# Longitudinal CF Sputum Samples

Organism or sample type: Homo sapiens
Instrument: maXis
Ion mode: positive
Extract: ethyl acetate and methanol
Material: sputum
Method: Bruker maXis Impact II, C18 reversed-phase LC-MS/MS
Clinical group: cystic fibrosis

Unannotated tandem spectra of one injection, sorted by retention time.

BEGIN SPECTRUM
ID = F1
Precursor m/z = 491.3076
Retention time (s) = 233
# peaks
- 86.0947;999
- 150.0574;860
- 157.1339;699
- 201.1227;496
- 203.1428;360
- 229.1167;383
- 235.1083;727
- 247.0744;699
- 258.1122;435
- 261.0885;358
- 263.1375;945
- 284.1229;482
- 300.1523;916
- 486.2549;401
END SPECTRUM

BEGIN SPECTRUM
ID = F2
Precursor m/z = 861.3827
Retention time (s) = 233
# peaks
- 115.0864;7
- 441.2486;7
- 573.2382;7
- 620.2853;9
- 697.2223;8
- 856.6134;8
- 856.8887;18
- 857.3734;12
- 857.4208;8
- 857.8864;6
- 858.3633;9
- 858.4678;7
- 859.8428;8
- 861.3834;999
END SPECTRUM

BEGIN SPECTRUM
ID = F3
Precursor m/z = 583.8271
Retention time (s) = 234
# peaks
- 189.1220;390
- 200.1023;999
- 212.1044;303
- 215.1381;254
- 229.1549;442
- 299.1645;359
- 325.1863;452
- 385.2112;278
- 398.2365;251
- 413.2146;471
- 438.2307;318
- 453.2459;424
- 525.2844;329
- 526.2972;582
END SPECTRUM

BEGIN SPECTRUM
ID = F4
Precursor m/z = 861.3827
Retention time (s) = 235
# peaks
- 229.1593;14
- 811.4478;10
- 843.3694;22
- 843.6275;10
- 843.8761;9
- 844.1060;11
- 844.6306;12
- 849.1541;9
- 850.7724;15
- 852.8754;16
- 858.3971;12
- 859.4044;18
- 859.4593;17
- 861.3818;999
END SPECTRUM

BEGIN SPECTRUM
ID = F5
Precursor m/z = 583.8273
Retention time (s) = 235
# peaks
- 118.0840;401
- 189.1203;499
- 200.1031;847
- 212.1014;687
- 215.1370;403
- 229.1553;999
- 299.1689;401
- 317.1800;377
- 325.1855;943
- 327.2058;376
- 413.2088;466
- 453.2402;831
- 509.2606;412
- 526.2966;987
END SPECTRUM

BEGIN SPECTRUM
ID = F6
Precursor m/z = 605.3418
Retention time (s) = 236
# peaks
- 120.0788;180
- 129.1007;284
- 215.1369;453
- 228.1360;207
- 279.1745;256
- 342.2043;211
- 401.2075;234
- 548.2682;217
- 557.3008;200
- 566.3140;200
- 602.7964;596
- 603.3127;403
- 603.8004;398
- 605.3437;999
END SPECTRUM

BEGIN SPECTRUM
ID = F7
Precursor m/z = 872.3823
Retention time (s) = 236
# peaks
- 279.1328;42
- 473.2439;16
- 843.1317;21
- 843.6238;21
- 843.8751;38
- 844.1287;16
- 844.3864;32
- 868.1489;28
- 868.6826;12
- 869.4433;24
- 870.1313;14
- 870.3962;13
- 870.4542;14
- 872.3821;999
END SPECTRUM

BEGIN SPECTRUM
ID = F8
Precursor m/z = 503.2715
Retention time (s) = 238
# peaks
- 120.0788;268
- 169.0983;295
- 197.0927;349
- 200.1390;369
- 201.1225;577
- 214.1167;472
- 230.0750;382
- 271.1750;331
- 312.1288;267
- 329.1429;999
- 397.2073;522
- 417.2409;519
- 451.2312;272
- 503.2701;371
END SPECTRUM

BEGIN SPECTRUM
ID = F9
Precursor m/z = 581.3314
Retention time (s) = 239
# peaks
- 129.1016;150
- 132.1013;87
- 226.1194;242
- 233.1482;123
- 284.1215;88
- 446.7804;90
- 496.3582;165
- 517.3318;107
- 528.3000;120
- 556.7782;113
- 575.6607;165
- 575.9855;82
- 579.7454;85
- 581.3300;999
END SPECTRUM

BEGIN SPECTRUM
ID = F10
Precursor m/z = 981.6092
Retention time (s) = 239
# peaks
- 215.1362;33
- 229.1572;25
- 248.1206;23
- 469.2427;27
- 473.2703;26
- 495.2362;37
- 523.2677;28
- 530.3176;36
- 562.3171;23
- 662.3491;23
- 703.3833;42
- 734.8376;27
- 843.4005;37
- 981.6091;999
END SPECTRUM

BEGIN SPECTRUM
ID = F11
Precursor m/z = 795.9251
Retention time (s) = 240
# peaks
- 215.1427;70
- 229.1532;999
- 230.1572;176
- 263.1407;502
- 264.1422;125
- 474.2518;123
- 559.2383;148
- 585.3024;465
- 586.2968;139
- 664.8604;162
- 699.2424;145
- 700.2713;94
- 793.4103;185
- 795.9209;991
END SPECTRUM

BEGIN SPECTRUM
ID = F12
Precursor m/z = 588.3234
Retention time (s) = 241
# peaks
- 120.0814;333
- 199.1753;109
- 201.1249;117
- 215.1357;137
- 229.1230;107
- 233.1651;999
- 234.1664;131
- 261.1584;323
- 390.2032;122
- 460.2574;216
- 494.2643;125
- 573.3344;362
- 574.3384;130
- 588.3229;327
END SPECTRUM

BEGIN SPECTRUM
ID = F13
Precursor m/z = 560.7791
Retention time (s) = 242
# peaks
- 132.1017;204
- 223.1074;867
- 231.1684;457
- 251.1001;734
- 252.1084;130
- 270.1068;163
- 287.1361;250
- 370.1758;132
- 380.1455;999
- 381.1447;208
- 398.1669;820
- 493.2278;350
- 494.2248;107
- 497.2321;250
END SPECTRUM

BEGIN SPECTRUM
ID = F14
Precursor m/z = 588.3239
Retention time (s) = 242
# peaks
- 120.0800;908
- 199.1843;230
- 201.1215;206
- 215.1375;218
- 227.1738;311
- 229.1567;242
- 231.0954;721
- 233.1646;999
- 261.1603;845
- 344.1796;467
- 457.2656;303
- 460.2654;229
- 573.3367;597
- 588.3253;281
END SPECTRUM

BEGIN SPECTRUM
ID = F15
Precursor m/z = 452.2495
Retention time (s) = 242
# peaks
- 115.0854;243
- 120.0769;231
- 173.1270;999
- 185.0909;190
- 201.1227;399
- 212.1413;344
- 229.1527;526
- 230.0764;182
- 238.1234;277
- 255.1445;791
- 302.1713;379
- 385.1801;195
- 402.2128;670
- 449.2384;255
END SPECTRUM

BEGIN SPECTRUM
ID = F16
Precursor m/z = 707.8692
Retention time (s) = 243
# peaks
- 231.1713;220
- 296.0648;208
- 413.2393;275
- 415.2516;999
- 416.2564;178
- 430.1587;194
- 562.3221;349
- 583.7815;325
- 592.7896;287
- 640.3213;636
- 640.8270;391
- 649.3234;271
- 705.8284;178
- 707.8660;691
END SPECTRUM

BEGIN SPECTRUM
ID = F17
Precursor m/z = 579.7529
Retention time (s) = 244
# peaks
- 129.1021;133
- 215.1369;127
- 227.1742;209
- 230.1581;140
- 247.1401;115
- 259.0700;118
- 263.1407;208
- 315.1440;118
- 500.2091;173
- 523.2076;126
- 523.7104;122
- 576.8496;132
- 577.2747;127
- 579.7495;999
END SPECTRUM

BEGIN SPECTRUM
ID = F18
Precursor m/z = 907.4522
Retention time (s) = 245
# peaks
- 230.0779;229
- 277.1203;160
- 343.1597;570
- 418.2288;259
- 434.2085;239
- 490.2255;306
- 491.2395;186
- 548.2758;218
- 565.2946;163
- 566.2980;154
- 619.2700;611
- 620.2755;211
- 890.4285;366
- 907.4487;999
END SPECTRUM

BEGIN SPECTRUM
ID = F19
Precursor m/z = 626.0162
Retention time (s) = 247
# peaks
- 86.0965;337
- 129.1016;432
- 200.1462;187
- 201.1219;213
- 215.1384;442
- 243.1068;234
- 243.1543;273
- 294.1776;252
- 308.1326;174
- 512.2744;201
- 559.2985;182
- 591.2580;193
- 620.3521;187
- 626.0139;999
END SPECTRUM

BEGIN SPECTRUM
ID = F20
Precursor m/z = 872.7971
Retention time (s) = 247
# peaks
- 279.1314;999
- 280.1359;108
- 458.2472;158
- 459.2350;138
- 498.1952;105
- 544.2671;84
- 557.3076;273
- 558.3193;113
- 691.7131;81
- 835.4376;206
- 836.4268;116
- 870.1155;115
- 870.3840;479
- 872.7996;184
END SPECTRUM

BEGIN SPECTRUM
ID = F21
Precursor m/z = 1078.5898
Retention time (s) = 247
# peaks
- 325.1886;137
- 453.2426;280
- 524.2928;76
- 641.3590;999
- 642.3639;196
- 643.3669;68
- 649.3401;83
- 754.4577;70
- 762.4135;436
- 763.4072;101
- 890.4540;65
- 961.5156;224
- 962.5293;57
- 1078.5887;370
END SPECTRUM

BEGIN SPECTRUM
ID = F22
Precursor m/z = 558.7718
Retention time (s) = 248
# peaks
- 86.0950;118
- 120.0803;98
- 129.1015;105
- 185.1272;117
- 201.1190;83
- 205.0965;80
- 215.1364;97
- 314.1684;94
- 427.2513;133
- 473.7145;136
- 500.2288;90
- 509.2408;189
- 509.7405;91
- 558.7705;999
END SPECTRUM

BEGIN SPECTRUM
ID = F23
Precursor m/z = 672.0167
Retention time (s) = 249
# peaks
- 86.0966;142
- 212.1421;95
- 217.1189;89
- 226.1197;88
- 263.1396;999
- 295.1745;109
- 323.1729;299
- 324.1631;91
- 426.7110;84
- 579.2983;82
- 585.3015;82
- 600.3279;103
- 604.3449;82
- 669.8710;109
END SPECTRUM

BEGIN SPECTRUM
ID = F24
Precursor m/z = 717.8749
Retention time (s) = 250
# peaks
- 229.1516;74
- 263.1384;999
- 264.1452;108
- 283.1262;127
- 323.1721;61
- 360.1068;56
- 415.1937;100
- 443.2397;55
- 455.2165;63
- 471.2309;69
- 474.2607;124
- 579.3232;71
- 585.3047;73
- 586.3189;71
END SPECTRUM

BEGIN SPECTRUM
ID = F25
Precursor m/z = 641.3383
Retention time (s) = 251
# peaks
- 120.0848;175
- 167.0827;139
- 200.1395;129
- 203.1345;142
- 229.1551;341
- 230.1539;207
- 263.1389;999
- 264.1429;222
- 300.1510;157
- 323.1717;139
- 374.1848;123
- 512.3218;181
- 585.2936;197
- 586.3014;140
END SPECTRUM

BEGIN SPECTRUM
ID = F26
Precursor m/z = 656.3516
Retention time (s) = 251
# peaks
- 120.0816;355
- 130.0665;224
- 173.0572;361
- 230.0778;999
- 262.1207;220
- 314.2070;312
- 349.1511;830
- 377.1481;984
- 378.1331;229
- 436.7722;220
- 445.2229;256
- 490.2244;403
- 592.8643;257
- 593.3560;245
END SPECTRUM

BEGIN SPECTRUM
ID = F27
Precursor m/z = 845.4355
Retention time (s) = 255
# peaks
- 136.0737;182
- 185.1008;211
- 386.1823;158
- 415.2505;489
- 562.3216;343
- 597.2537;162
- 730.8655;173
- 841.4265;207
- 842.9296;416
- 843.1346;304
- 843.3709;817
- 843.6193;628
- 843.8848;528
- 845.4260;999
END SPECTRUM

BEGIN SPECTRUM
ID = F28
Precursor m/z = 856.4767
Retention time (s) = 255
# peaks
- 217.1149;90
- 428.1775;219
- 541.2585;99
- 554.3006;91
- 614.3175;82
- 631.3163;93
- 725.3821;121
- 732.0100;104
- 792.7437;105
- 848.0715;105
- 853.1872;85
- 853.4417;104
- 854.7719;93
- 856.4728;999
END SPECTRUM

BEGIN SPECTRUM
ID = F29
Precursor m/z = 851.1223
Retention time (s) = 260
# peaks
- 187.1452;434
- 188.1426;103
- 215.1366;428
- 404.2033;108
- 407.1591;106
- 413.2383;103
- 542.3203;102
- 703.2977;123
- 705.3777;127
- 767.9403;100
- 807.9966;146
- 848.9911;142
- 849.4621;141
- 851.1204;999
END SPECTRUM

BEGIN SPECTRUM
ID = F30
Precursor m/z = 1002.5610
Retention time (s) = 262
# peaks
- 428.2541;128
- 517.2916;115
- 630.3867;287
- 669.3443;233
- 687.3403;321
- 782.4183;572
- 783.4174;290
- 800.4276;290
- 801.4351;185
- 816.4509;155
- 895.4949;173
- 913.5220;299
- 914.5092;213
- 1002.5571;999
END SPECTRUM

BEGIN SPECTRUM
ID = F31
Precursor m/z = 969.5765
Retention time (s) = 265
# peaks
- 198.1313;81
- 365.2151;110
- 431.2555;62
- 458.2380;73
- 547.2854;670
- 548.2932;296
- 592.3796;59
- 738.4551;101
- 743.4122;353
- 744.4077;175
- 756.3403;74
- 959.6124;61
- 965.4890;75
- 969.5817;999
END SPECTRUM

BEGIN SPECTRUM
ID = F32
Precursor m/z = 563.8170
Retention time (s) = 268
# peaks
- 86.0969;999
- 88.0401;623
- 120.0816;617
- 205.1205;641
- 254.1621;651
- 302.1720;538
- 312.1602;854
- 381.2253;493
- 397.2381;982
- 407.2392;958
- 408.2360;513
- 468.7234;493
- 519.2617;465
- 555.3444;568
END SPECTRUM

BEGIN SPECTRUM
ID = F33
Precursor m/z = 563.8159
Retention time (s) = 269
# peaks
- 86.0955;616
- 118.0827;500
- 120.0816;931
- 129.0988;910
- 184.0724;622
- 294.1453;592
- 302.1674;999
- 312.1526;938
- 379.2335;821
- 397.2472;835
- 408.2350;506
- 494.8455;551
- 509.2566;602
- 547.2758;540
END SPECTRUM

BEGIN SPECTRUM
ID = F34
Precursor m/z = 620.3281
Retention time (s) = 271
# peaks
- 120.0786;427
- 207.1138;999
- 228.1784;295
- 235.1078;950
- 236.1168;241
- 289.1519;331
- 302.1544;300
- 303.1539;244
- 417.2557;300
- 473.7576;241
- 489.5906;226
- 509.7528;213
- 552.3378;204
- 609.6182;216
END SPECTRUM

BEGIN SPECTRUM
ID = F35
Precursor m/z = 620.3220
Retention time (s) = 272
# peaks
- 207.1109;999
- 214.1223;162
- 229.1537;176
- 235.1061;796
- 236.1103;252
- 267.1068;164
- 302.1570;162
- 329.1450;300
- 334.1824;219
- 335.1774;190
- 397.2066;197
- 503.2694;175
- 564.3123;835
- 611.8052;210
END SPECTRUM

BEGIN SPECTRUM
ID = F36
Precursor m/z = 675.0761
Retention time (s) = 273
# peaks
- 120.0783;708
- 173.1307;305
- 202.0825;826
- 331.1344;331
- 349.1522;999
- 350.1545;350
- 417.2430;311
- 448.2209;389
- 449.2247;404
- 564.3229;578
- 668.8279;362
- 672.3003;550
- 672.3764;362
- 673.2991;354
END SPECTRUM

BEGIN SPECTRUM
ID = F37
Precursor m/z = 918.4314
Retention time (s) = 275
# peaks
- 136.0768;209
- 256.1340;221
- 371.1863;197
- 469.1925;486
- 596.8241;199
- 632.2584;999
- 674.8328;247
- 691.3282;205
- 754.6928;213
- 800.4636;237
- 849.9038;215
- 872.6124;209
- 885.3073;247
- 914.9273;205
END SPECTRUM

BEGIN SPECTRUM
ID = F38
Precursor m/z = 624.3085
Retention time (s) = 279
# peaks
- 185.1653;273
- 187.1429;197
- 197.1254;79
- 213.1579;113
- 247.1118;999
- 261.1515;82
- 446.2496;74
- 490.2137;83
- 548.5936;91
- 610.9437;73
- 622.0299;525
- 622.3515;110
- 622.5190;86
- 624.3103;85
END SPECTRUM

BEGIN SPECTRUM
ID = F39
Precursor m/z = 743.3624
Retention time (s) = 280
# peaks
- 86.0950;122
- 104.0519;122
- 201.0663;127
- 202.0833;123
- 218.0943;154
- 246.0883;309
- 288.1938;123
- 333.1192;212
- 564.3040;172
- 659.4200;116
- 723.5599;172
- 733.8561;179
- 734.8571;149
- 743.3613;999
END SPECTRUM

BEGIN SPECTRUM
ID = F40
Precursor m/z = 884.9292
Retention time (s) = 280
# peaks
- 329.1463;240
- 349.1465;291
- 363.1555;319
- 436.1877;140
- 448.2130;161
- 664.8467;154
- 703.8270;156
- 723.8562;178
- 797.3934;224
- 808.5276;147
- 832.4070;514
- 851.5881;151
- 878.0809;157
- 884.9282;999
END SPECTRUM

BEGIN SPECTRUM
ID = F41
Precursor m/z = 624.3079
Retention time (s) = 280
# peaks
- 110.0704;132
- 174.1344;98
- 185.1625;107
- 213.1542;140
- 247.1148;403
- 248.1067;111
- 251.1525;91
- 342.1967;116
- 425.2275;90
- 444.7052;94
- 561.9379;110
- 620.1146;126
- 621.3572;108
- 622.0252;999
END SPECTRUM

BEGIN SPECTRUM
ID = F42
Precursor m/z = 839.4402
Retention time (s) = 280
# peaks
- 230.1660;139
- 381.1716;166
- 409.1708;115
- 440.2179;127
- 494.2609;237
- 539.2922;161
- 570.8073;196
- 583.8033;175
- 662.9993;107
- 756.9100;130
- 822.0508;116
- 831.4413;136
- 837.0680;112
- 839.4422;999
END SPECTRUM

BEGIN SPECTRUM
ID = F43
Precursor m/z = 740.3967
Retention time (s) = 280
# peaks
- 161.0908;419
- 246.0936;592
- 288.1953;481
- 333.1214;999
- 443.2578;502
- 462.1786;401
- 512.3095;432
- 560.3331;389
- 621.9372;355
- 635.6772;490
- 733.8425;435
- 737.3522;438
- 738.4205;441
- 738.8865;734
END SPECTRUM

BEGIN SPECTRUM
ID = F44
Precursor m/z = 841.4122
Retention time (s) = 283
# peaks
- 347.1542;192
- 349.1518;339
- 448.2133;148
- 539.2862;145
- 562.2629;202
- 624.8004;143
- 680.2976;116
- 703.8593;117
- 704.3756;189
- 708.6093;115
- 788.6992;121
- 797.3975;118
- 839.4482;144
- 841.4173;999
END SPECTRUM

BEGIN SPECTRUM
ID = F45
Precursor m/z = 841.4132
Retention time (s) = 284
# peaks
- 187.0685;129
- 202.0896;105
- 229.1543;106
- 331.1517;106
- 347.1575;146
- 349.1497;250
- 435.6744;101
- 654.3412;112
- 703.8572;105
- 795.0233;117
- 797.8875;112
- 832.1931;109
- 833.4288;121
- 841.4167;999
END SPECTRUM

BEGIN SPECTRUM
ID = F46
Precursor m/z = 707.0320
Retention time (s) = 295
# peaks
- 86.1142;69
- 187.1035;78
- 218.0960;75
- 229.1537;999
- 230.1546;122
- 246.0919;84
- 262.1501;79
- 300.1863;68
- 345.1573;196
- 345.1957;93
- 373.1868;90
- 599.8131;66
- 661.3651;67
- 699.0167;66
END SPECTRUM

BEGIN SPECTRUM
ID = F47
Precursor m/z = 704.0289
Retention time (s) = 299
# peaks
- 120.0792;433
- 174.0867;464
- 202.0825;679
- 229.1530;318
- 304.1224;202
- 331.1361;330
- 349.1481;685
- 350.1561;214
- 448.2238;265
- 660.3452;248
- 660.8523;207
- 698.0242;229
- 698.3674;203
- 704.0283;999
END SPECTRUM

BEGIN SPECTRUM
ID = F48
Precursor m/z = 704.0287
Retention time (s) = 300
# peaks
- 120.0804;363
- 174.0887;251
- 202.0824;978
- 207.1114;196
- 219.1472;154
- 229.1550;320
- 331.1364;295
- 349.1507;999
- 517.3130;160
- 646.3582;183
- 660.3544;226
- 698.0253;274
- 698.3536;200
- 704.0201;837
END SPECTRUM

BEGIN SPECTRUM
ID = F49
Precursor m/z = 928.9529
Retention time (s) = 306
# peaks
- 157.1635;127
- 169.1022;92
- 277.1241;107
- 373.1857;101
- 478.2221;93
- 655.3077;100
- 672.8675;123
- 727.8823;92
- 744.8928;101
- 801.8016;99
- 827.4315;155
- 864.5012;119
- 926.8051;101
- 928.9504;999
END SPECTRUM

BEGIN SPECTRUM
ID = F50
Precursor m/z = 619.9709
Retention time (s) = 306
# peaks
- 86.1005;747
- 120.0802;999
- 157.0462;446
- 214.1183;412
- 282.1503;475
- 301.1695;451
- 315.2118;451
- 386.6669;470
- 406.7342;432
- 541.9506;539
- 564.3214;592
- 573.3125;417
- 576.9459;466
- 586.0555;669
END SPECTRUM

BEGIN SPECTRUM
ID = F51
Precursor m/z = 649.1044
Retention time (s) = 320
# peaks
- 86.0979;180
- 110.0742;113
- 218.1426;116
- 229.1547;999
- 230.1606;186
- 287.1768;113
- 312.1881;103
- 337.0887;105
- 485.2720;99
- 512.2905;116
- 598.3784;107
- 643.6624;113
- 645.5973;95
- 649.0961;151
END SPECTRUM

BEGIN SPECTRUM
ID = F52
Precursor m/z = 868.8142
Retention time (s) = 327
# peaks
- 260.1087;307
- 373.1872;999
- 374.1967;166
- 416.1955;141
- 504.2195;219
- 505.2269;185
- 704.3760;215
- 738.8976;141
- 804.0879;189
- 831.4474;153
- 831.9357;249
- 865.4323;186
- 866.0961;151
- 866.4449;142
END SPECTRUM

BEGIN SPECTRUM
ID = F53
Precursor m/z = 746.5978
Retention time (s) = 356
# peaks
- 97.0995;92
- 184.0714;999
- 295.1606;75
- 364.2630;86
- 370.2091;125
- 454.3576;76
- 589.2991;79
- 598.3436;75
- 605.5525;510
- 606.5522;100
- 657.0075;79
- 720.7376;75
- 734.6791;137
- 743.3886;79
END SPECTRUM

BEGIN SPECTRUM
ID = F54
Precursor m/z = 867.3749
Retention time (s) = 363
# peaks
- 126.0545;42
- 203.1086;43
- 279.1640;47
- 339.1367;51
- 437.2112;39
- 453.1654;999
- 454.1669;274
- 455.1605;183
- 456.1767;43
- 605.5520;80
- 606.5449;41
- 606.5719;58
- 758.7479;43
- 793.5028;56
END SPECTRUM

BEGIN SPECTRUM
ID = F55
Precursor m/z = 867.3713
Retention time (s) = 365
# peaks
- 187.1461;66
- 212.1058;34
- 225.1057;40
- 279.9723;33
- 306.1536;37
- 437.1841;57
- 453.1659;999
- 454.1696;275
- 455.1638;153
- 605.5479;119
- 606.5505;56
- 661.3726;41
- 715.0850;38
- 717.3168;32
END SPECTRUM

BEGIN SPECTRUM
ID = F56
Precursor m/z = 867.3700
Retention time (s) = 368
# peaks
- 86.0939;27
- 202.0899;41
- 259.1121;24
- 304.1556;22
- 437.1972;42
- 453.1652;999
- 454.1720;315
- 455.1720;107
- 605.5494;65
- 606.3203;22
- 606.5457;58
- 664.7841;27
END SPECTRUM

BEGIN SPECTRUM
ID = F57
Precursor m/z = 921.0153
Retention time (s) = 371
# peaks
- 243.1335;898
- 261.1463;915
- 262.1441;953
- 374.2403;999
- 518.2995;687
- 616.3586;640
- 671.1691;586
- 726.3947;687
- 846.9575;560
- 847.4587;771
- 848.4534;582
- 858.4791;776
- 912.9883;805
- 913.0333;552
END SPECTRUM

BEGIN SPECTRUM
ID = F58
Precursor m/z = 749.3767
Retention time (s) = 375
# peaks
- 184.0727;824
- 249.1613;135
- 277.1523;169
- 361.2701;999
- 361.3150;107
- 362.2725;214
- 390.2805;304
- 392.2835;109
- 437.1868;90
- 605.5516;456
- 606.5518;284
- 746.6009;530
- 746.6844;96
- 747.6130;270
END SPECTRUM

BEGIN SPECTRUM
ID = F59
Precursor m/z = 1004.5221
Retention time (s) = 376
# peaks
- 136.0751;358
- 283.1276;827
- 295.1053;148
- 396.1590;156
- 414.1671;999
- 513.2360;473
- 514.2392;292
- 857.3975;135
- 866.4528;214
- 866.7971;249
- 867.1354;141
- 910.4603;166
- 998.8458;198
- 1004.5095;161
END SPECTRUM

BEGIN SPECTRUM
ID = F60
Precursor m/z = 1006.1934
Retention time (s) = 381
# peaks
- 136.0758;465
- 283.1283;999
- 284.1332;162
- 414.1677;766
- 415.1758;144
- 513.2297;257
- 701.3007;349
- 774.9179;134
- 867.4677;213
- 910.4803;130
- 964.8471;213
- 965.4991;158
- 1004.1844;174
- 1004.5200;236
END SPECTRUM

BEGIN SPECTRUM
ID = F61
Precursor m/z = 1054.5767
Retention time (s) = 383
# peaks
- 337.0987;89
- 358.1707;999
- 359.1852;66
- 471.2471;75
- 472.2544;78
- 472.3194;64
- 478.3009;94
- 504.2939;67
- 546.2635;69
- 606.5593;103
- 897.9339;65
- 899.4634;76
- 1006.6678;80
- 1054.5815;177
END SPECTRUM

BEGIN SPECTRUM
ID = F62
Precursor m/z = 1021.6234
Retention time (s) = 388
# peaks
- 184.0725;646
- 201.1257;88
- 483.2434;130
- 502.3177;115
- 520.3384;999
- 521.3356;159
- 542.3231;172
- 543.3116;116
- 544.3353;206
- 545.3436;170
- 558.2918;101
- 814.1293;74
- 954.5271;83
- 1002.5628;95
END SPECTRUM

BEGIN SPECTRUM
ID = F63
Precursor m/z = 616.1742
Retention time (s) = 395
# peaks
- 110.0735;57
- 138.0573;153
- 168.1033;63
- 256.9291;75
- 264.2677;292
- 265.2759;57
- 282.2757;89
- 283.2734;62
- 295.1458;61
- 339.2826;68
- 557.1629;529
- 558.1664;153
- 559.1694;99
- 616.1761;999
END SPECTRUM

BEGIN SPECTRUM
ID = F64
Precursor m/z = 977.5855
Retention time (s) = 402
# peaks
- 184.0699;25
- 313.2730;214
- 314.2777;64
- 339.2900;142
- 340.2946;50
- 393.2318;29
- 436.2795;213
- 437.2942;34
- 454.2916;999
- 455.2939;160
- 456.2920;29
- 496.3307;24
- 524.3070;38
- 525.2999;25
END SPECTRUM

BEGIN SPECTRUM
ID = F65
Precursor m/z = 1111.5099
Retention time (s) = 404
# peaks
- 104.1051;164
- 184.0731;46
- 441.1639;34
- 496.3359;156
- 497.3386;72
- 518.3236;184
- 519.3276;82
- 616.1664;130
- 617.1832;109
- 790.5615;33
- 1013.6520;48
- 1014.6617;32
- 1109.5060;109
- 1111.5031;999
END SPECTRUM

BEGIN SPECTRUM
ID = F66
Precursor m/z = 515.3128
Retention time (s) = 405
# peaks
- 104.1072;281
- 146.9805;100
- 240.0995;32
- 313.2697;46
- 359.1737;22
- 459.2467;999
- 460.2534;71
- 478.3276;41
- 485.7740;38
- 486.2814;43
- 515.3098;116
END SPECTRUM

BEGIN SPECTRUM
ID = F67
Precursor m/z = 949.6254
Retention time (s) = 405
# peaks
- 104.1060;64
- 215.1542;27
- 313.2661;30
- 338.0430;30
- 367.1487;27
- 496.3393;999
- 497.3549;288
- 518.3246;159
- 519.3088;33
- 549.3227;32
- 595.2005;37
- 842.7874;24
- 921.4461;34
- 947.8613;35
END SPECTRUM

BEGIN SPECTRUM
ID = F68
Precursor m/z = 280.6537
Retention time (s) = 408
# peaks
- 86.0969;306
- 104.1090;159
- 124.9986;409
- 131.0037;165
- 136.9306;366
- 167.0198;206
- 181.0267;257
- 184.0707;999
- 190.9600;276
- 192.9598;158
- 208.9741;204
- 216.9785;354
- 228.9779;281
- 240.0979;422
END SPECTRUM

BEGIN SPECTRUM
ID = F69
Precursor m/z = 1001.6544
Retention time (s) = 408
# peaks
- 184.0725;470
- 185.0751;41
- 339.2867;55
- 480.3093;30
- 522.3528;999
- 523.3574;299
- 524.3560;87
- 544.3301;45
END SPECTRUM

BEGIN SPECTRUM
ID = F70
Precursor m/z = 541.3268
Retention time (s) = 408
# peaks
- 104.1064;59
- 135.1151;39
- 146.9808;371
- 184.0732;98
- 240.0993;110
- 339.2888;386
- 340.2928;71
- 361.2672;35
- 372.1826;79
- 475.2044;92
- 485.2598;999
- 486.2664;115
- 539.1837;63
- 541.3312;163
END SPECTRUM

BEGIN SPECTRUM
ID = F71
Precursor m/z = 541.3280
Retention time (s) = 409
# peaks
- 104.1039;88
- 146.9809;305
- 164.9918;53
- 184.0726;91
- 240.0987;81
- 339.2880;350
- 340.2893;54
- 361.2672;34
- 372.1869;73
- 475.2109;46
- 485.2608;999
- 486.2686;91
- 522.3560;35
- 541.3318;151
END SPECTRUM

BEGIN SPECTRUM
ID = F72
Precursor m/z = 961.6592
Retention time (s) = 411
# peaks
- 184.0736;629
- 185.0739;51
- 339.2888;439
- 340.2926;67
- 404.2605;57
- 440.3137;360
- 462.2977;129
- 480.3071;513
- 481.2312;52
- 481.3073;141
- 522.3533;999
- 523.3629;270
- 524.2755;71
- 544.3283;65
END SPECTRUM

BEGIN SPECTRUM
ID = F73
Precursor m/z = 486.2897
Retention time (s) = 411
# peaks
- 98.9842;75
- 104.1051;114
- 105.1091;49
- 109.0987;91
- 125.0007;83
- 155.0118;120
- 173.0211;43
- 184.0699;122
- 225.2557;42
- 313.2732;999
- 314.2746;247
- 423.2073;45
- 483.3771;43
- 484.3633;45
END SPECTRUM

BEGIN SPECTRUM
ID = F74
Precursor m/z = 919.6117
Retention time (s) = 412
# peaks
- 104.1072;106
- 339.2878;409
- 419.2574;85
- 422.3011;101
- 438.2952;331
- 439.2997;142
- 440.3138;360
- 441.3116;73
- 462.2986;188
- 480.3056;748
- 481.3109;349
- 482.3600;999
- 483.3610;257
- 504.3379;77
END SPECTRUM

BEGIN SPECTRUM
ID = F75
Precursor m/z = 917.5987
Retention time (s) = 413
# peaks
- 104.1058;60
- 339.2887;403
- 340.2932;110
- 419.2630;56
- 420.2869;45
- 438.2978;512
- 439.2974;96
- 462.2955;258
- 463.3000;41
- 480.3069;999
- 481.3116;233
- 482.2601;54
- 482.3586;944
- 483.3618;212
END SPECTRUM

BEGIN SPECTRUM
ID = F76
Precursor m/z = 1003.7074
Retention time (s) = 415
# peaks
- 104.1068;71
- 184.0723;90
- 480.3449;375
- 481.3466;98
- 482.3587;448
- 483.3643;79
- 504.3358;26
- 522.3535;999
- 523.3538;245
- 524.3577;32
- 544.3327;105
- 546.3356;31
- 1001.6881;140
- 1003.7097;217
END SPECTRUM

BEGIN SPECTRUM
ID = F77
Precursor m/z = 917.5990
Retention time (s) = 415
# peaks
- 104.1079;39
- 339.2870;107
- 340.2878;38
- 438.2969;250
- 462.2982;90
- 480.3426;999
- 481.3466;268
- 482.2609;89
- 482.3555;335
- 483.3601;88
- 502.3347;46
- 522.3701;45
- 544.3361;112
- 545.3496;32
END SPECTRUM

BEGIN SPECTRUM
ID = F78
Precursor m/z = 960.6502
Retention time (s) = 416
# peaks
- 104.1073;43
- 184.0728;46
- 438.2955;46
- 480.3480;107
- 481.3515;38
- 482.3727;20
- 504.3460;34
- 522.3541;999
- 523.3590;341
- 524.3603;53
- 544.3349;28
END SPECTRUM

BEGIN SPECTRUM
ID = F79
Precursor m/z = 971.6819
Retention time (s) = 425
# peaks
- 104.1064;152
- 462.7093;97
- 464.3299;85
- 465.3086;114
- 489.3200;93
- 506.3601;722
- 507.3570;230
- 508.2778;199
- 508.3782;999
- 509.3800;409
- 510.3573;324
- 530.3536;102
- 630.6317;88
- 834.5496;87
END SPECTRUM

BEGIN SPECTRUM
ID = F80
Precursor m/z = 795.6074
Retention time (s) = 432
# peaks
- 119.0835;22
- 184.0730;999
- 185.0782;39
- 217.1906;23
- 268.2725;34
- 508.3837;21
- 605.5458;27
- 606.5569;235
- 607.5538;213
- 608.5556;24
- 655.5644;21
- 795.6135;43
END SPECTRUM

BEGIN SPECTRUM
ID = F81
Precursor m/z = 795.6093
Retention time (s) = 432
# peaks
- 86.0956;24
- 184.0729;999
- 184.1239;32
- 185.0751;106
- 605.5511;27
- 606.5554;160
- 607.5623;100
- 795.6083;20
END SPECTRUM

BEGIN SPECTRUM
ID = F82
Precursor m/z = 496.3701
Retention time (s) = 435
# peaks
- 104.1075;347
- 124.9978;204
- 127.0302;99
- 181.0241;129
- 184.0723;999
- 240.1016;112
- 322.3141;133
- 329.1258;134
- 353.2995;774
- 354.3080;294
- 393.2920;484
- 394.2867;155
- 452.3675;320
- 494.3598;405
END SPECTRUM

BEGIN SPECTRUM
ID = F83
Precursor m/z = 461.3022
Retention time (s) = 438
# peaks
- 88.0221;138
- 116.0212;206
- 123.0465;98
- 130.0513;87
- 181.1068;145
- 182.1931;87
- 190.9643;178
- 207.0607;85
- 208.9714;87
- 254.2783;153
- 276.0067;85
- 292.2952;267
- 312.2706;999
- 415.2916;104
END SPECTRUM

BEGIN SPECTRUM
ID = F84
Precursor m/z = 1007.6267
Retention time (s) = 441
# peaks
- 341.3023;340
- 342.3052;64
- 421.2666;30
- 464.3131;212
- 465.3150;48
- 482.3223;999
- 483.3246;306
- 484.3272;45
- 508.3029;21
- 526.3092;82
END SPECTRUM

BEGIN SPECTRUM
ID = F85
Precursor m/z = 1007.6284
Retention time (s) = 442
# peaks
- 341.3050;218
- 342.3054;62
- 421.2714;37
- 464.3121;98
- 465.3142;63
- 482.3221;999
- 483.3264;237
- 484.3253;34
- 508.3022;23
- 524.3699;158
- 525.3717;46
- 526.3055;53
END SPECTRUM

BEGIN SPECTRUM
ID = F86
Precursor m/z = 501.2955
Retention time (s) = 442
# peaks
- 120.9657;22
- 194.9998;27
- 228.9754;23
- 272.9221;25
- 341.2995;181
- 361.2699;35
- 443.2496;137
- 461.2610;999
- 462.2613;61
- 495.2312;31
END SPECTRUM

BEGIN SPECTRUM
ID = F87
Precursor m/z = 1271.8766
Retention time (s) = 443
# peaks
- 341.3043;156
- 464.3073;100
- 482.3219;999
- 483.3291;340
- 524.3702;188
- 603.5574;77
- 605.5486;224
- 786.6023;170
- 787.6058;94
- 788.6150;189
- 789.6180;110
- 790.5634;142
- 792.5604;79
- 794.6041;108
END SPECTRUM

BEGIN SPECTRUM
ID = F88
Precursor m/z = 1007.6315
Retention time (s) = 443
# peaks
- 104.1068;36
- 184.0721;37
- 341.3035;79
- 464.3109;66
- 482.3223;333
- 483.3270;60
- 506.3589;28
- 524.3698;999
- 525.3729;278
- 526.3784;55
END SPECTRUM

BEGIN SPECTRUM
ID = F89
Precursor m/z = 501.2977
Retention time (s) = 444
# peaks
- 118.0871;24
- 164.0122;30
- 166.1011;33
- 195.0026;53
- 211.1076;30
- 235.0246;36
- 279.0520;28
- 307.2006;25
- 341.3118;51
- 443.2516;174
- 461.2623;999
- 462.2759;53
- 465.0027;28
- 477.2394;32
END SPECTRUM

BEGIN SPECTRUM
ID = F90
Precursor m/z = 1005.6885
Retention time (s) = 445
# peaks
- 104.1067;36
- 184.0745;23
- 341.3068;40
- 464.3139;28
- 482.3254;164
- 483.3277;39
- 524.3704;999
- 525.3723;244
- 526.3723;60
- 546.3568;28
END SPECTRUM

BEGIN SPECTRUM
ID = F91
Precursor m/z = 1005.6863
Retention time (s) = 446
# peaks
- 86.0906;63
- 136.0738;62
- 184.0710;112
- 341.3003;131
- 366.1412;66
- 464.3149;102
- 480.3112;74
- 482.2112;63
- 482.3226;254
- 483.3305;85
- 524.3721;999
- 525.3760;375
- 546.3549;101
- 999.0265;64
END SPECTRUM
